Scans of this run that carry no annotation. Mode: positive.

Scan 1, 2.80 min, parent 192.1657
133.0648 20
161.0960 100
162.0994 14

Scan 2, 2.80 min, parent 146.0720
62.9299 25
64.9286 12
84.9613 12
103.0550 7
103.9574 4
105.0714 4
117.0702 19
121.9664 100
123.9646 67
131.0493 12
146.0727 94

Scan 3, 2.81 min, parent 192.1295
133.0649 23
161.0961 100
162.0995 13

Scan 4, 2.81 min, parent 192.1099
133.0648 24
161.0960 100
162.0994 14

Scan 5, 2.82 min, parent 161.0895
133.0648 100
134.0681 9

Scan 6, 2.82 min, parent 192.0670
133.0649 24
161.0961 100
162.0994 14

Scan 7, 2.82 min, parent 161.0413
120.0573 3
133.0647 100
134.0681 11

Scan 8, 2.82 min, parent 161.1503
105.0712 4
107.0509 4
133.0649 100
134.0681 11

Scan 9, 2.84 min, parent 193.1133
133.0648 28
134.0682 4
161.0960 100
162.0994 16

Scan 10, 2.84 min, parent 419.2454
133.0666 13
161.0961 100
162.0997 11
192.1383 53
193.1445 6

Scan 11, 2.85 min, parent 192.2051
133.0649 24
161.0961 100
162.0995 15

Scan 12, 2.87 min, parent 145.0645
62.9299 17
64.9281 5
79.0185 3
84.9603 7
103.9572 8
105.9542 3
121.9664 100
123.9646 41

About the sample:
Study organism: Law enforcement seizures, Powder
Preparation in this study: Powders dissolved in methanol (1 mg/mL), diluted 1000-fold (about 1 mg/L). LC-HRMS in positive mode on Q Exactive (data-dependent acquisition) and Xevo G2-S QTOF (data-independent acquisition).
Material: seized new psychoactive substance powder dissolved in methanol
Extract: methanol
Study: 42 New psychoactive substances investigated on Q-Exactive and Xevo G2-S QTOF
